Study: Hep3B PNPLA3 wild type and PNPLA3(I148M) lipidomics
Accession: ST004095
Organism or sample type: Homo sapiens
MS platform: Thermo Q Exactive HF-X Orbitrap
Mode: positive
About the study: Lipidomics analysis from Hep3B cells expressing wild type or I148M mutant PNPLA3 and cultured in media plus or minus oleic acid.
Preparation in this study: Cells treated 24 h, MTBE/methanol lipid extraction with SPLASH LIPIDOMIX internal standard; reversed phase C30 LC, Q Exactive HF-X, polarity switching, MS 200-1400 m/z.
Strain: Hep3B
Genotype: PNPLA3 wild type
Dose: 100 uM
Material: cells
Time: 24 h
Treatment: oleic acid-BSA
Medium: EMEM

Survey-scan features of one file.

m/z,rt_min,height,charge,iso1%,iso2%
766.3452,12.08,6.5e5,-,-,-
816.6218,12.08,6.3e5,-,-,-
778.8983,12.08,5.7e5,-,-,-
821.5839,12.08,4.8e5,-,-,-
627.5339,12.09,5.7e6,1,45,-
790.5353,12.09,3.5e6,1,45,-
589.5185,12.09,2.5e6,1,39,-
717.5602,12.09,1.5e6,-,-,-
1522.0822,12.09,8.2e5,-,-,-
1498.0837,12.09,7.9e5,-,-,-
571.4605,12.09,6.1e5,-,-,-
724.5272,12.10,7.2e6,1,49,13
810.5301,12.10,1.1e6,-,-,-
752.5209,12.10,9.3e5,-,-,-
810.5493,12.10,7.2e5,-,-,-
1502.1128,12.10,6.3e5,-,-,-
302.7897,12.10,4.9e5,-,-,-
713.6551,12.13,2.8e6,1,57,17
693.5617,12.13,1.9e6,1,24,-
1523.0840,12.13,6.1e5,-,-,-
790.5877,12.13,5.3e5,-,-,-
933.6234,12.13,4.8e5,-,-,-
823.6034,12.15,4.4e6,1,33,11
793.5933,12.15,4.3e6,-,-,-
776.5141,12.15,1.0e6,-,-,-
1313.1072,12.15,8.0e5,1,74,-
582.5088,12.15,7.1e5,-,-,-
639.5342,12.15,5.9e5,1,60,-
890.6562,12.15,5.8e5,-,-,-
1500.0925,12.15,5.6e5,-,-,-
730.6825,12.15,5.4e5,-,-,-
695.6442,12.15,4.9e5,-,-,-
264.2684,12.16,3.8e6,1,19,-
502.4980,12.16,3.1e6,1,39,-
613.5186,12.16,3.0e6,1,43,25
576.4750,12.16,2.3e6,1,47,-
1076.0319,12.16,1.2e6,1,70,-
1526.1095,12.16,9.0e5,1,86,43
1370.0935,12.16,7.7e5,-,-,-
655.5637,12.16,5.9e5,-,-,-
716.5573,12.18,3.3e6,-,-,-
282.2789,12.18,1.0e6,-,-,-
1332.0806,12.18,1.0e6,1,91,-
1306.0642,12.18,8.0e5,1,80,-
1344.0795,12.18,6.9e5,1,61,-
208.0391,12.18,4.9e5,-,-,-
582.5564,12.19,3.6e6,1,34,-
438.3785,12.19,7.5e5,-,-,-
849.6201,12.19,6.7e5,-,-,-
702.6512,12.21,1.1e6,-,-,-
1124.9765,12.21,9.3e5,1,97,-
803.5625,12.22,6.7e5,-,-,-
526.5190,12.22,5.3e5,-,-,-
864.5748,12.23,1.8e6,1,51,-
658.5400,12.23,1.5e6,1,37,-
591.5343,12.23,1.4e6,1,53,-
848.6165,12.23,1.4e6,-,-,-
693.6860,12.23,9.8e5,-,-,-
663.4948,12.23,6.1e5,1,62,-
631.5564,12.23,5.9e5,-,-,-
852.5081,12.23,5.4e5,-,-,-
923.5610,12.23,5.1e5,-,-,-
776.5449,12.25,5.3e6,1,55,17
918.6059,12.25,3.2e6,1,52,17
837.5468,12.25,1.5e6,-,-,-
901.5790,12.25,9.2e5,1,57,-
683.6564,12.25,7.4e5,-,-,-
641.5496,12.26,2.4e6,1,48,-
665.5981,12.26,1.5e6,1,49,-
587.4638,12.26,7.3e5,-,-,-
719.6072,12.26,6.5e5,-,-,-
860.5408,12.26,6.3e5,1,56,-
290.2686,12.26,5.0e5,-,-,-
681.6500,12.28,5.2e6,-,-,-
703.6250,12.28,2.4e6,-,-,-
570.4570,12.28,1.7e6,-,-,-
482.4047,12.28,1.3e6,-,-,-
540.4465,12.28,1.1e6,-,-,-
584.4727,12.28,1.1e6,-,-,-
512.4154,12.28,1.0e6,-,-,-
767.6277,12.28,5.8e5,-,-,-
683.6080,12.29,1.9e6,1,48,-
886.6314,12.29,1.7e6,1,59,-
581.5612,12.29,1.2e6,-,-,-
730.6600,12.29,5.2e5,-,-,-
745.6558,12.31,2.1e6,-,-,-
572.5245,12.31,7.2e5,1,48,-
313.3209,12.31,6.3e5,-,-,-
730.6812,12.31,4.8e5,-,-,-
844.5839,12.32,2.1e6,1,61,17
723.6013,12.32,2.1e6,-,-,-
613.4798,12.32,6.7e5,-,-,-
452.3941,12.32,6.1e5,-,-,-
665.6548,12.34,1.7e6,-,-,-
667.6133,12.34,1.7e6,-,-,-
274.2738,12.34,1.6e6,-,-,-
729.6599,12.34,1.3e6,-,-,-
742.5741,12.34,1.3e6,1,49,-
833.6528,12.34,6.5e5,1,41,-
608.5244,12.34,5.7e5,-,-,-
700.6061,12.34,5.4e5,-,-,-
614.4833,12.35,1.8e6,1,37,-
586.5165,12.35,1.3e6,1,38,-
657.5924,12.35,1.2e6,1,50,-
644.4937,12.35,9.5e5,-,-,-
810.5302,12.35,6.7e5,-,-,-
704.6302,12.35,5.9e5,-,-,-
707.4899,12.35,5.9e5,-,-,-
659.5132,12.35,5.8e5,-,-,-
708.6089,12.37,5.9e5,-,-,-
668.6166,12.38,1.0e6,1,30,-
666.6584,12.38,9.4e5,-,-,-
496.4203,12.38,8.7e5,-,-,-
703.6550,12.38,5.3e5,-,-,-
700.5266,12.38,4.9e5,-,-,-
577.5185,12.40,2.7e6,1,41,11
682.6533,12.40,2.4e6,-,-,-
526.4311,12.40,1.6e6,-,-,-
718.6455,12.40,1.1e6,1,44,-
821.5850,12.40,1.0e6,-,-,-
699.6033,12.40,9.6e5,-,-,-
468.3892,12.40,5.8e5,1,41,-
791.0480,12.40,5.1e5,-,-,-
810.5113,12.40,5.1e5,-,-,-
804.6107,12.40,4.9e5,-,-,-
828.6217,12.40,4.9e5,-,-,-
833.5859,12.41,4.3e6,-,-,-
707.6045,12.41,1.1e6,-,-,-
227.0701,12.41,1.1e6,-,-,-
724.6041,12.41,1.0e6,-,-,-
556.4414,12.41,9.8e5,1,45,-
790.5750,12.41,5.8e5,-,-,-
858.5968,12.43,4.5e6,1,44,-
603.5341,12.43,2.1e6,1,45,-
246.1010,12.43,7.5e5,-,-,-
874.5663,12.43,7.0e5,-,-,-
854.6371,12.43,6.6e5,1,68,-
856.5821,12.44,6.8e6,1,59,-
718.5735,12.44,4.8e6,1,51,21
882.5975,12.44,3.2e6,1,52,-
564.5347,12.44,2.0e6,-,-,-
658.5094,12.44,1.4e6,-,-,-
828.5752,12.44,1.3e6,1,57,-
547.5275,12.44,1.0e6,-,-,-
779.6036,12.44,6.2e5,-,-,-
757.6200,12.46,3.4e6,1,65,-
743.5414,12.47,4.7e6,-,-,-
1568.1609,12.47,2.9e6,-,-,-
655.5652,12.47,2.7e6,1,65,-
744.5892,12.47,2.1e6,-,-,-
729.7757,12.47,1.7e6,-,-,-
915.5947,12.47,1.4e6,-,-,-
932.6220,12.49,4.5e6,1,50,-
1570.1768,12.49,3.7e6,1,81,-
728.7818,12.49,3.7e6,-,-,-
740.4251,12.49,3.5e6,-,-,-
1594.1788,12.49,3.2e6,1,99,-
1502.1179,12.49,2.2e6,1,79,-
1518.1417,12.49,2.1e6,1,136,-
772.5224,12.49,1.9e6,1,63,-
1506.1390,12.49,1.7e6,-,-,-
1543.1453,12.50,2.5e6,1,89,-
839.6247,12.50,2.2e6,-,-,-
734.2077,12.50,2.0e6,-,-,-
1542.1468,12.51,1.5e6,-,-,-
795.5701,12.53,7.5e6,-,-,-
741.4389,12.53,1.6e6,-,-,-
760.7582,12.54,3.3e6,-,-,-
761.2057,12.54,2.5e6,-,-,-
798.5400,12.54,1.6e6,-,-,-
1528.1298,12.56,2.9e6,1,97,-
889.5792,12.56,2.4e6,1,70,-
1138.8576,12.56,1.6e6,-,-,-
906.6052,12.57,7.2e6,1,60,-
755.4770,12.57,6.8e6,1,30,-
767.7737,12.57,6.3e6,1,29,-
1900.9550,12.57,3.1e6,-,-,-
762.5091,12.57,3.0e6,-,-,-
1151.8630,12.57,2.9e6,-,-,-
779.5585,12.57,2.1e6,-,-,-
1521.2825,12.57,2.1e6,-,-,-
760.2044,12.59,4.8e6,-,-,-
771.5747,12.59,2.6e6,2,93,-
1531.1438,12.59,2.3e6,2,109,-
761.9839,12.59,2.1e6,-,-,-
1545.1611,12.60,3.1e6,-,-,-
651.5341,12.63,6.2e6,1,34,-
214.4183,12.67,5.7e6,-,-,-
692.5224,12.67,5.2e6,1,54,-
786.7587,12.67,2.8e6,-,-,-
302.7897,12.69,2.3e6,-,-,-
1558.1698,12.69,2.3e6,-,-,-
791.6142,12.70,2.7e6,-,-,-
781.1776,12.72,5.4e6,-,-,-
794.1087,12.72,5.2e6,-,-,-
787.0255,12.72,2.1e6,-,-,-
786.4654,12.73,4.6e6,1,50,-
840.5735,12.73,3.9e6,1,57,-
1571.1782,12.73,2.9e6,-,-,-
798.0922,12.73,2.3e6,-,-,-
1571.6761,12.73,2.2e6,-,-,-
787.0065,12.74,4.2e6,-,-,-
908.6221,12.74,2.2e6,-,-,-
786.1937,12.76,4.1e6,-,-,-
631.5656,12.76,3.0e6,-,-,-
820.5848,12.77,7.2e6,1,57,19
786.1778,12.77,2.9e6,-,-,-
1190.8891,12.77,1.6e6,-,-,-
214.4216,12.77,1.6e6,-,-,-
1436.0686,12.79,4.3e6,1,77,-
865.5792,12.79,3.2e6,1,73,-
719.5026,12.79,1.7e6,-,-,-
757.6217,12.80,6.6e6,1,48,-
1480.1220,12.80,3.5e6,-,-,-
1570.1744,12.82,2.8e6,-,-,-
740.5197,12.82,2.6e6,-,-,-
214.4143,12.82,2.2e6,-,-,-
1622.2119,12.83,1.5e6,-,-,-
757.5587,12.83,1.4e6,-,-,-
814.5585,12.85,2.7e6,-,-,-
786.2078,12.85,2.6e6,-,-,-
1889.9141,12.85,1.6e6,-,-,-
839.6241,12.86,1.5e6,-,-,-
1596.1927,12.87,5.5e6,1,88,47
1880.8962,12.87,1.2e6,1,131,-
744.6143,12.89,5.6e6,-,-,-
1902.9163,12.89,1.6e6,-,-,-
308.2947,12.89,9.4e5,-,-,-
750.5257,12.90,2.8e6,-,-,-
738.6515,12.90,2.4e6,-,-,-
1510.0857,12.92,2.0e6,1,82,-
1881.3953,12.92,2.0e6,-,-,-
786.7799,12.92,1.4e6,-,-,-
751.5415,12.92,1.4e6,-,-,-
764.5424,12.96,5.5e6,1,53,-
653.5502,12.96,3.7e6,-,-,-
1540.1158,12.96,3.7e6,1,47,-
1892.8929,12.96,1.6e6,-,-,-
614.4820,12.96,9.8e5,-,-,-
227.0700,12.96,9.1e5,-,-,-
1534.0936,12.98,2.4e6,1,96,-
818.5768,12.98,1.3e6,-,-,-
1605.1652,12.98,1.2e6,-,-,-
1000.8993,12.99,2.2e6,1,58,-
816.5754,13.00,7.0e6,-,-,-
1562.1140,13.00,5.5e6,-,-,-
1005.8538,13.00,2.8e6,-,-,-
1565.1264,13.00,1.6e6,-,-,-
1919.3854,13.00,1.2e6,2,151,-
1917.3905,13.00,1.0e6,-,-,-
732.5875,13.00,1.0e6,-,-,-
302.7931,13.00,8.5e5,-,-,-
1929.3998,13.00,8.5e5,-,-,-
800.6146,13.02,3.3e6,1,64,-
1931.3814,13.02,2.0e6,-,-,-
1588.1281,13.02,1.2e6,-,-,-
762.3668,13.03,5.1e6,-,-,-
1578.1476,13.03,4.3e6,1,90,94
774.8153,13.05,4.7e6,-,-,-
775.8332,13.05,2.3e6,-,-,-
763.3546,13.05,2.3e6,-,-,-
1931.8772,13.05,1.3e6,-,-,-
864.6369,13.05,9.6e5,-,-,-
963.9047,13.06,4.3e6,1,78,-
1584.1172,13.06,1.7e6,1,89,48
768.4228,13.06,1.6e6,-,-,-
1563.1181,13.08,4.8e6,-,-,-
1486.0835,13.08,1.9e6,1,93,-
607.5564,13.08,1.1e6,-,-,-
755.4800,13.08,6.2e5,-,-,-
766.7534,13.09,1.6e6,-,-,-
1551.1251,13.09,1.3e6,-,-,-
578.5215,13.09,1.0e6,-,-,-
540.5342,13.09,6.8e5,-,-,-
1581.1653,13.12,2.8e6,-,-,-
934.6358,13.12,1.0e6,-,-,-
767.7692,13.12,7.4e5,-,-,-
807.5724,13.12,6.3e5,-,-,-
658.5397,13.15,4.4e6,1,53,-
606.5530,13.15,4.2e6,-,-,-
339.2889,13.15,2.5e6,1,27,-
828.5737,13.15,1.6e6,1,61,-
1576.1417,13.15,1.5e6,1,104,-
1550.1264,13.15,9.5e5,-,-,-
1549.1869,13.15,8.0e5,-,-,-
889.6514,13.15,7.2e5,-,-,-
786.2110,13.15,6.9e5,-,-,-
733.6212,13.17,3.4e6,1,42,-
760.6657,13.17,3.1e6,-,-,-
780.1859,13.17,2.3e6,-,-,-
866.5896,13.17,2.0e6,1,63,-
1475.1018,13.17,1.6e6,1,99,41
754.6158,13.17,1.5e6,-,-,-
1449.0855,13.17,1.3e6,1,72,-
385.2731,13.17,7.9e5,-,-,-
760.9691,13.17,5.6e5,-,-,-
754.5264,13.17,5.4e5,-,-,-
689.5108,13.18,2.9e6,1,50,-
667.5288,13.18,2.3e6,1,53,-
705.4847,13.18,1.8e6,1,47,-
858.5968,13.18,1.1e6,-,-,-
786.7351,13.18,1.1e6,-,-,-
787.0000,13.18,9.0e5,-,-,-
832.5826,13.19,3.8e6,1,57,-
817.5783,13.19,3.5e6,-,-,-
824.5563,13.19,3.4e6,1,51,30
550.6283,13.19,1.6e6,1,50,-
1569.1614,13.19,8.3e5,-,-,-
1602.1523,13.19,8.3e5,1,62,-
838.5560,13.19,8.3e5,-,-,-
908.6213,13.19,8.2e5,-,-,-
1575.2059,13.19,6.7e5,-,-,-
786.7836,13.19,5.8e5,-,-,-
876.5692,13.21,9.9e5,-,-,-
761.5080,13.21,7.9e5,-,-,-
805.5775,13.22,1.7e6,-,-,-
813.5472,13.22,1.5e6,-,-,-
836.5446,13.22,7.2e5,-,-,-
412.7770,13.22,5.3e5,-,-,-
1595.1740,13.22,5.0e5,-,-,-
1534.0964,13.24,6.4e5,1,137,-
1560.1952,13.24,5.8e5,-,-,-
1353.8798,13.24,4.9e5,-,-,-
794.6050,13.25,2.1e6,1,51,-
716.5522,13.25,9.3e5,-,-,-
566.5505,13.25,8.7e5,-,-,-
1533.1543,13.25,7.6e5,-,-,-
1570.1703,13.25,6.2e5,-,-,-
603.5343,13.27,7.3e6,1,46,-
766.5351,13.27,4.4e6,1,46,-
747.5651,13.27,3.5e6,-,-,-
809.6497,13.27,3.4e6,-,-,-
1488.0987,13.27,1.7e6,1,70,-
1335.8507,13.27,1.3e6,1,70,-
786.4655,13.27,1.0e6,-,-,-
850.5637,13.27,8.1e5,1,61,-
788.5212,13.27,7.6e5,-,-,-
877.5720,13.27,6.1e5,-,-,-
1357.8326,13.27,6.0e5,-,-,-
828.5070,13.27,6.0e5,-,-,-
786.7576,13.27,5.7e5,-,-,-
585.4759,13.27,5.2e5,-,-,-
752.5593,13.28,1.0e6,1,60,-
1518.1440,13.28,9.5e5,1,57,-
1553.1315,13.28,8.8e5,-,-,-
944.5576,13.28,7.6e5,-,-,-
1352.8766,13.28,6.8e5,-,-,-
1558.1714,13.28,6.0e5,-,-,-
792.6050,13.28,5.6e5,-,-,-
738.6472,13.28,5.6e5,-,-,-
804.5740,13.30,2.4e6,-,-,-
1148.7646,13.30,2.3e6,1,64,33
703.5739,13.30,1.5e6,-,-,-
282.2791,13.30,9.1e5,-,-,-
870.5517,13.30,6.3e5,-,-,-
778.6091,13.30,5.7e5,-,-,-
717.6130,13.30,5.2e5,-,-,-
918.5411,13.30,4.9e5,-,-,-
1001.9049,13.31,7.1e5,-,-,-
798.0921,13.31,6.5e5,-,-,-
1542.1443,13.31,6.0e5,-,-,-
1565.1436,13.31,5.1e5,-,-,-
759.2219,13.33,7.3e6,1,75,35
934.6378,13.33,5.7e5,-,-,-
830.6373,13.34,1.9e6,1,69,-
810.6497,13.34,1.4e6,-,-,-
804.6203,13.34,1.1e6,-,-,-
214.4187,13.34,9.5e5,-,-,-
842.5889,13.36,8.8e5,1,51,-
809.0829,13.36,7.2e5,-,-,-
800.5464,13.36,5.9e5,-,-,-
891.5953,13.37,3.4e6,1,62,21
779.5647,13.37,1.3e6,-,-,-
913.5775,13.37,1.1e6,-,-,-
802.5749,13.37,6.7e5,-,-,-
798.5957,13.39,3.2e6,1,47,-
771.6342,13.39,1.6e6,1,48,-
818.6057,13.40,5.9e6,1,55,19
759.6363,13.40,7.7e5,-,-,-
786.7347,13.40,6.9e5,-,-,-
615.5339,13.40,6.0e5,-,-,-
830.6806,13.40,5.3e5,-,-,-
798.5409,13.41,2.1e6,1,61,-
1279.8247,13.41,1.3e6,1,64,-
659.5129,13.41,7.3e5,-,-,-
796.0765,13.41,6.1e5,-,-,-
841.5815,13.41,5.6e5,-,-,-
1563.1566,13.41,5.1e5,-,-,-
729.6593,13.43,1.2e6,-,-,-
829.6783,13.44,1.1e6,-,-,-
755.6197,13.44,5.3e5,-,-,-
834.5976,13.46,7.0e6,1,58,-
1106.7553,13.46,2.3e6,1,74,22
1349.0568,13.46,1.4e6,1,75,36
825.6186,13.46,1.1e6,-,-,-
724.6040,13.46,1.0e6,-,-,-
628.4988,13.46,9.4e5,-,-,-
1309.8347,13.46,9.1e5,-,-,-
708.6086,13.46,7.6e5,-,-,-
1323.0414,13.46,6.0e5,-,-,-
